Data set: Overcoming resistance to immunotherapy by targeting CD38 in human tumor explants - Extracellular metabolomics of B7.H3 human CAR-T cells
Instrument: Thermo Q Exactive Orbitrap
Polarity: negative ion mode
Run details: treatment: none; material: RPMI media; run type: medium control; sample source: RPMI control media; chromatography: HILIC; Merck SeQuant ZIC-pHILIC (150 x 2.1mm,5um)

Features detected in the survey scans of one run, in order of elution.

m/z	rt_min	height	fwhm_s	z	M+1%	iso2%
290.069	9.78	3.4e5	6	-	-	-
164.028	9.78	2.7e5	14	-	-	-
407.083	9.78	2.7e5	43	-	-	-
372.971	9.79	1.3e6	30	-	-	-
214.048	9.79	1.3e6	12	-	-	-
321.046	9.79	9.8e5	20	-	-	-
276.053	9.79	9.4e5	8	-	-	-
343.031	9.79	9.4e5	18	-	-	-
251.040	9.79	8.4e5	24	-	-	-
249.061	9.79	5.1e5	14	-	-	-
185.009	9.79	3.4e5	17	-	-	-
369.046	9.79	3.3e5	18	-	-	-
273.058	9.79	3.1e5	8	-	-	-
362.109	9.79	3.0e5	17	-	-	-
303.052	9.79	2.9e5	9	-	-	-
233.030	9.79	2.9e5	29	-	-	-
275.056	9.79	2.8e5	7	-	-	-
505.012	9.79	2.7e5	10	-	-	-
144.030	9.79	2.7e5	9	-	-	-
351.104	9.81	9.0e5	16	-	-	-
146.039	9.81	8.8e5	10	-	-	-
152.002	9.81	5.5e5	9	-	-	-
240.051	9.81	3.1e5	33	-	-	-
262.056	9.81	2.9e5	22	-	-	-
319.078	9.83	1.0e6	13	-	-	-
205.035	9.83	5.7e5	14	-	-	-
344.976	9.83	4.8e5	13	-	-	-
240.062	9.83	3.9e5	8	-	-	-
146.037	9.83	3.8e5	12	-	-	-
450.948	9.83	3.1e5	25	-	-	-
167.046	9.83	2.6e5	32	-	-	-
409.099	9.85	1.4e6	21	1	19	-
198.954	9.85	9.1e5	66	-	-	-
333.046	9.85	7.8e5	17	-	-	-
151.056	9.85	4.8e5	10	-	-	-
377.073	9.85	4.4e5	23	-	-	-
228.051	9.85	3.9e5	14	-	-	-
211.072	9.85	3.3e5	14	-	-	-
405.067	9.85	3.1e5	29	-	-	-
232.082	9.85	2.6e5	10	-	-	-
321.083	9.85	2.6e5	17	-	-	-
337.063	9.87	1.5e6	10	-	-	-
290.051	9.87	1.0e6	12	-	-	-
315.068	9.87	8.2e5	8	-	-	-
147.043	9.87	7.7e5	12	-	-	-
134.049	9.87	7.5e5	10	-	-	-
187.025	9.87	7.0e5	21	-	-	-
107.066	9.87	6.6e5	10	-	-	-
331.055	9.87	4.8e5	8	-	-	-
337.050	9.87	4.7e5	9	-	-	-
231.014	9.87	4.6e5	14	-	-	-
264.072	9.87	4.2e5	37	-	-	-
488.161	9.87	4.2e5	12	-	-	-
292.067	9.87	3.9e5	23	-	-	-
353.036	9.87	3.8e5	12	-	-	-
172.061	9.87	3.6e5	10	-	-	-
276.072	9.87	3.2e5	18	-	-	-
269.007	9.87	3.2e5	9	-	-	-
257.030	9.87	3.1e5	10	-	-	-
320.011	9.89	3.8e5	10	-	-	-
267.011	9.91	2.7e6	10	-	-	-
297.022	9.91	1.6e6	10	-	-	-
162.041	9.91	7.2e5	22	-	-	-
186.025	9.91	5.1e5	12	-	-	-
184.001	9.91	4.7e5	13	-	-	-
343.124	9.91	4.5e5	9	-	-	-
321.094	9.91	4.5e5	9	-	-	-
250.019	9.91	3.8e5	12	-	-	-
198.040	9.91	3.6e5	13	-	-	-
218.067	9.91	3.4e5	24	-	-	-
169.014	9.91	2.7e5	40	-	-	-
216.051	9.93	2.7e6	12	1	9	-
186.040	9.93	2.4e6	10	-	-	-
275.040	9.93	1.7e6	30	1	11	-
274.056	9.93	4.4e5	28	-	-	-
244.046	9.93	4.2e5	10	-	-	-
271.057	9.95	2.8e5	14	-	-	-
247.093	9.95	2.8e5	24	-	-	-
301.065	9.97	1.7e6	7	-	-	-
323.047	9.97	3.5e5	6	-	-	-
189.040	9.99	7.5e5	13	-	-	-
327.047	9.99	5.7e5	16	-	-	-
257.125	9.99	3.3e5	16	-	-	-
132.041	10.01	7.5e5	7	-	-	-
267.072	10.01	4.4e5	14	-	-	-
371.974	10.01	4.4e5	29	-	-	-
182.009	10.01	3.0e5	12	-	-	-
225.051	10.01	2.5e5	18	-	-	-
160.061	10.02	1.6e6	10	1	8	-
270.988	10.02	1.4e6	10	-	-	-
265.056	10.02	1.2e6	14	-	-	-
309.031	10.02	4.9e5	9	-	-	-
144.006	10.02	4.4e5	37	-	-	-
220.082	10.02	4.0e5	12	-	-	-
292.060	10.02	3.8e5	9	-	-	-
335.062	10.02	3.4e5	18	-	-	-
236.004	10.02	3.3e5	9	-	-	-
214.035	10.02	3.2e5	12	-	-	-
188.067	10.02	2.6e5	20	-	-	-
188.056	10.02	2.6e5	41	-	-	-
114.019	10.04	2.1e6	12	1	6	-
175.047	10.04	1.4e6	10	-	-	-
172.010	10.04	7.2e5	10	-	-	-
133.027	10.04	5.7e5	10	-	-	-
303.023	10.04	4.2e5	8	-	-	-
169.986	10.04	4.0e5	10	-	-	-
330.066	10.04	4.0e5	9	-	-	-
442.069	10.04	3.9e5	7	-	-	-
276.036	10.04	3.7e5	9	-	-	-
193.062	10.04	3.3e5	13	-	-	-
232.046	10.04	3.2e5	27	-	-	-
89.035	10.04	3.2e5	10	-	-	-
477.069	10.04	2.7e5	14	-	-	-
236.077	10.04	2.6e5	31	-	-	-
433.079	10.06	3.2e5	16	-	-	-
309.019	10.06	2.6e5	8	-	-	-
132.041	10.08	5.7e5	9	-	-	-
132.037	10.08	4.5e5	13	-	-	-
346.039	10.08	3.8e5	10	-	-	-
377.053	10.08	3.2e5	15	-	-	-
474.146	10.08	2.9e5	13	-	-	-
131.990	10.08	2.6e5	8	-	-	-
335.090	10.10	4.4e5	12	-	-	-
306.063	10.10	3.6e5	9	-	-	-
336.074	10.10	3.5e5	10	-	-	-
283.067	10.10	2.9e5	32	-	-	-
221.030	10.10	2.7e5	16	-	-	-
284.041	10.10	2.7e5	15	-	-	-
581.261	10.10	2.6e5	40	-	-	-
319.076	10.12	2.3e6	10	-	-	-
363.073	10.12	1.3e6	20	-	-	-
395.064	10.12	9.2e5	29	-	-	-
224.023	10.12	7.2e5	10	-	-	-
102.019	10.12	4.3e5	35	-	-	-
259.057	10.12	4.2e5	9	-	-	-
160.025	10.14	2.6e6	37	-	-	-
336.110	10.14	2.0e6	10	-	-	-
171.006	10.14	1.1e6	9	-	-	-
229.011	10.14	7.2e5	10	-	-	-
246.061	10.14	6.0e5	24	-	-	-
212.020	10.14	5.6e5	13	-	-	-
291.035	10.14	3.3e5	42	-	-	-
251.052	10.14	3.0e5	15	-	-	-
181.014	10.14	2.6e5	16	-	-	-
461.074	10.14	2.6e5	36	-	-	-
199.024	10.16	5.2e5	22	-	-	-
271.104	10.16	4.9e5	12	-	-	-
302.051	10.16	3.9e5	46	-	-	-
345.011	10.16	3.6e5	17	-	-	-
272.041	10.16	2.8e5	36	-	-	-
193.045	10.16	2.8e5	9	-	-	-
346.007	10.20	1.4e6	16	-	-	-
285.095	10.20	3.3e5	12	-	-	-
352.105	10.20	3.1e5	16	-	-	-
289.020	10.20	2.6e5	17	-	-	-
308.098	10.22	1.3e6	12	1	18	-
256.046	10.22	9.1e5	15	1	12	-
381.030	10.22	3.0e5	33	-	-	-
338.022	10.24	4.9e5	12	-	-	-
329.120	10.24	4.8e5	10	-	-	-
279.083	10.24	3.5e5	10	-	-	-
226.035	10.24	2.7e5	24	-	-	-
364.985	10.26	4.1e5	16	-	-	-
442.962	10.26	3.3e5	16	-	-	-
373.084	10.26	3.1e5	10	-	-	-
538.148	10.26	2.6e5	10	-	-	-
268.030	10.27	2.6e6	17	-	-	-
351.102	10.27	2.4e6	12	-	-	-
99.009	10.27	2.4e6	7	-	-	-
193.035	10.27	4.7e5	10	-	-	-
204.036	10.27	3.9e5	14	-	-	-
291.083	10.27	3.1e5	27	-	-	-
165.053	10.27	3.0e5	18	-	-	-
506.172	10.27	2.8e5	15	-	-	-
186.038	10.29	2.3e6	15	1	11	-
208.028	10.29	1.5e6	15	-	-	-
337.041	10.29	1.1e6	25	1	14	-
127.999	10.29	7.6e5	39	-	-	-
267.033	10.29	6.9e5	17	-	-	-
301.067	10.29	5.7e5	13	-	-	-
378.065	10.29	5.4e5	13	-	-	-
190.053	10.29	4.7e5	18	-	-	-
320.079	10.29	3.3e5	17	-	-	-
227.019	10.29	2.8e5	12	-	-	-
202.012	10.29	2.7e5	15	-	-	-
359.087	10.29	2.7e5	9	-	-	-
248.023	10.29	2.5e5	14	-	-	-
131.035	10.31	2.2e6	84	-	-	-
218.030	10.31	1.4e6	40	-	-	-
219.051	10.31	1.1e6	12	1	14	-
202.035	10.31	3.9e5	10	-	-	-
371.047	10.31	2.6e5	31	-	-	-
73.029	10.33	2.2e6	12	-	-	-
196.025	10.33	5.2e5	14	-	-	-
316.065	10.33	4.6e5	13	-	-	-
341.109	10.33	3.3e5	25	-	-	-
355.052	10.33	3.2e5	17	-	-	-
251.003	10.33	2.6e5	23	-	-	-
382.080	10.35	1.2e6	13	1	14	-
185.056	10.35	3.0e5	10	-	-	-
339.057	10.37	5.7e5	14	-	-	-
396.076	10.37	3.4e5	8	-	-	-
381.083	10.37	3.2e5	15	-	-	-
76.970	10.39	1.9e6	28	-	-	-
296.038	10.39	1.2e6	18	-	-	-
336.104	10.39	7.6e5	21	-	-	-
347.042	10.39	6.9e5	15	-	-	-
147.034	10.39	6.3e5	16	-	-	-
365.053	10.39	5.4e5	16	-	-	-
96.977	10.41	9.9e5	81	-	-	-
580.259	10.41	6.9e5	77	-	-	-
147.023	10.41	2.7e5	16	-	-	-
390.981	10.43	1.6e6	28	1	14	-
441.049	10.43	4.9e5	14	-	-	-
389.985	10.43	4.5e5	27	-	-	-
468.958	10.43	4.3e5	17	-	-	-
231.051	10.43	2.9e5	13	-	-	-
258.038	10.43	2.8e5	12	-	-	-
189.051	10.43	2.7e5	36	-	-	-
281.027	10.45	4.4e5	13	-	-	-
395.027	10.45	4.3e5	6	-	-	-
242.961	10.45	3.0e5	69	-	-	-
197.958	10.45	3.0e5	68	-	-	-
294.993	10.47	2.0e6	18	-	-	-
95.980	10.47	1.6e6	94	-	-	-
152.980	10.47	1.5e6	16	-	-	-
487.020	10.47	1.2e6	13	1	22	-
423.039	10.47	1.1e6	14	-	-	-
96.977	10.47	9.8e5	12	-	-	-
313.004	10.47	7.3e5	21	-	-	-
505.030	10.47	5.8e5	10	-	-	-
112.012	10.47	5.4e5	22	-	-	-
377.017	10.47	4.6e5	10	-	-	-
157.014	10.47	4.2e5	13	-	-	-
116.983	10.47	2.8e5	13	-	-	-
426.057	10.49	2.8e6	10	-	-	-
245.030	10.49	1.4e6	14	-	-	-
405.028	10.49	8.5e5	13	-	-	-
454.088	10.49	7.8e5	8	-	-	-
130.998	10.49	7.5e5	20	-	-	-
343.028	10.49	7.1e5	13	1	16	-
250.986	10.49	3.8e5	13	-	-	-
486.024	10.49	3.5e5	12	-	-	-
293.997	10.51	5.4e5	17	-	-	-
502.979	10.51	4.9e5	13	1	23	-
361.039	10.51	4.6e5	13	-	-	-
213.001	10.51	3.8e5	16	-	-	-
168.954	10.51	2.8e5	14	-	-	-
217.016	10.52	1.2e6	15	-	-	-
232.924	10.52	1.1e6	7	-	-	-
154.947	10.52	9.9e5	67	-	-	-
443.013	10.52	6.5e5	15	1	25	-
363.037	10.52	6.3e5	21	-	-	-
381.048	10.52	5.0e5	13	-	-	-
173.957	10.52	3.7e5	66	-	-	-
216.019	10.52	3.5e5	9	-	-	-
188.986	10.52	2.6e5	12	-	-	-
471.036	10.54	4.6e5	7	-	-	-
425.003	10.56	1.2e6	15	1	19	-
453.025	10.56	9.7e5	8	1	18	-
387.054	10.56	7.8e5	8	-	-	-
294.082	10.56	4.4e5	12	-	-	-
520.990	10.56	2.8e5	12	-	-	-
501.023	10.58	1.5e6	6	1	16	18
431.043	10.58	7.0e5	10	-	-	-
276.972	10.58	5.2e5	9	-	-	-
369.043	10.58	4.3e5	7	-	-	-
523.004	10.58	3.9e5	6	-	-	-
342.990	10.58	3.9e5	7	-	-	-
147.024	10.58	3.6e5	16	-	-	-
413.033	10.58	3.6e5	8	-	-	-
479.039	10.58	3.3e5	7	-	-	-
129.014	10.58	3.2e5	14	-	-	-
449.053	10.58	2.6e5	7	-	-	-
228.051	10.60	6.4e5	14	-	-	-
278.996	10.60	3.9e5	10	-	-	-
439.029	10.60	3.6e5	7	-	-	-
233.077	10.60	3.0e5	10	-	-	-
129.023	10.60	2.8e5	17	-	-	-
131.994	10.60	2.7e5	21	-	-	-
153.980	10.60	2.6e5	8	-	-	-
358.975	10.62	1.4e6	6	-	-	-
91.022	10.62	5.7e5	101	-	-	-
117.997	10.62	5.6e5	10	-	-	-
341.072	10.62	4.8e5	40	-	-	-
191.029	10.62	4.5e5	14	-	-	-
243.008	10.62	2.6e5	10	-	-	-
294.179	10.62	2.6e5	81	-	-	-
406.031	10.64	2.2e6	5	-	-	-
424.041	10.64	1.1e6	5	-	-	-
239.006	10.64	6.9e5	9	-	-	-
330.952	10.64	6.3e5	6	-	-	-
456.952	10.64	6.0e5	5	-	-	-
242.030	10.64	5.9e5	8	-	-	-
265.056	10.64	4.2e5	12	-	-	-
397.043	10.64	4.1e5	5	-	-	-
249.026	10.64	4.0e5	8	-	-	-
399.041	10.64	3.1e5	15	-	-	-
223.024	10.64	3.1e5	6	-	-	-
374.959	10.64	2.7e5	6	-	-	-
310.978	10.64	2.6e5	8	-	-	-
379.032	10.66	8.2e5	7	-	-	-
314.993	10.66	7.5e5	9	-	-	-
136.949	10.66	5.2e5	25	-	-	-
434.970	10.66	5.0e5	6	-	-	-
395.027	10.66	4.7e5	5	-	-	-
366.974	10.66	4.5e5	5	-	-	-
296.982	10.68	1.6e6	8	-	-	-
394.959	10.68	1.6e6	5	-	-	-
245.006	10.68	5.9e5	6	-	-	-
295.985	10.68	4.7e5	9	-	-	-
124.007	10.68	3.5e5	5	-	-	-
304.991	10.70	5.9e5	9	-	-	-
345.007	10.70	3.1e5	6	-	-	-
258.061	10.70	2.6e5	16	-	-	-
296.869	10.72	6.0e5	10	-	-	-
175.984	10.72	5.6e5	20	-	-	-
136.962	10.72	4.2e5	28	-	-	-
143.107	10.72	3.5e5	20	-	-	-
139.980	10.72	3.3e5	15	-	-	-
170.046	10.72	3.2e5	21	-	-	-
274.140	10.72	2.7e5	12	-	-	-
386.973	10.72	2.6e5	6	-	-	-
412.869	10.74	1.5e6	13	-	-	-
496.862	10.74	1.3e6	15	-	-	-
397.889	10.74	9.2e5	15	-	-	-
330.879	10.74	7.5e5	15	-	-	-
538.818	10.74	7.0e5	10	-	-	-
202.932	10.74	6.8e5	10	-	-	-
458.852	10.74	6.4e5	17	-	-	-
276.885	10.74	4.8e5	7	-	-	-
401.069	10.74	4.4e5	13	-	-	-
572.790	10.74	4.1e5	7	-	-	-
432.856	10.74	3.9e5	13	-	-	-
80.965	10.74	3.6e5	16	-	-	-
706.816	10.74	3.0e5	10	-	-	-
428.856	10.76	7.5e5	10	-	-	-
554.779	10.76	5.8e5	10	-	-	-
618.787	10.76	4.9e5	10	-	-	-
308.057	10.76	3.9e5	13	-	-	-
201.936	10.76	3.3e5	9	-	-	-
298.858	10.76	3.1e5	9	-	-	-
880.788	10.76	2.8e5	7	-	-	-
316.909	10.76	2.7e5	12	-	-	-
376.836	10.76	2.5e5	7	-	-	-
132.946	10.77	2.7e6	12	-	-	-
488.876	10.77	2.4e6	13	-	-	-
316.869	10.77	1.9e6	9	-	-	-
586.854	10.77	1.4e6	9	-	-	-
510.860	10.77	1.4e6	13	-	-	-
134.943	10.77	1.3e6	9	-	-	-
684.834	10.77	9.8e5	9	-	-	-
474.812	10.77	8.8e5	10	-	-	-
732.724	10.77	8.7e5	7	-	-	-
103.003	10.77	8.0e5	17	-	-	-
360.876	10.77	7.7e5	8	-	-	-
256.910	10.77	6.5e5	8	-	-	-
534.804	10.77	5.9e5	22	-	-	-
156.936	10.77	5.9e5	9	-	-	-
634.746	10.77	5.8e5	8	-	-	-
782.811	10.77	5.0e5	9	-	-	-
300.909	10.77	4.8e5	12	-	-	-
259.022	10.77	4.2e5	12	-	-	-
237.902	10.77	4.0e5	9	-	-	-
296.894	10.77	3.9e5	13	-	-	-
238.899	10.77	3.9e5	9	-	-	-
325.874	10.77	3.6e5	5	-	-	-
122.966	10.77	3.5e5	17	-	-	-
172.025	10.79	2.8e6	13	-	-	-
610.801	10.79	2.3e6	16	-	-	-
314.880	10.79	2.1e6	13	-	-	-
140.976	10.79	1.6e6	15	-	-	-
86.025	10.79	1.6e6	14	-	-	-
394.846	10.79	1.5e6	9	-	-	-
88.988	10.79	1.0e6	31	-	-	-
255.912	10.79	9.1e5	9	-	-	-
652.757	10.79	7.3e5	12	-	-	-
175.946	10.79	6.6e5	16	-	-	-
608.835	10.79	5.0e5	14	-	-	-
270.002	10.79	4.5e5	5	-	-	-
256.917	10.79	3.5e5	9	-	-	-
495.866	10.79	3.5e5	13	-	-	-
526.832	10.79	3.4e5	12	-	-	-
167.046	10.79	3.2e5	19	-	-	-
438.853	10.79	3.1e5	15	-	-	-
220.942	10.79	3.0e5	10	-	-	-
205.035	10.79	2.9e5	21	-	-	-
413.870	10.79	2.6e5	13	-	-	-
198.917	10.81	1.7e6	17	-	-	-
146.046	10.81	1.2e6	21	-	-	-
255.232	10.81	1.0e6	326	-	-	-
234.913	10.81	8.2e5	25	-	-	-
142.014	10.81	5.9e5	14	-	-	-
96.994	10.81	5.8e5	7	-	-	-
436.827	10.81	5.7e5	17	-	-	-
114.019	10.81	5.6e5	27	-	-	-
280.909	10.81	5.5e5	15	-	-	-
371.025	10.81	4.3e5	17	-	-	-
96.943	10.81	3.3e5	17	-	-	-
358.887	10.81	3.0e5	25	-	-	-
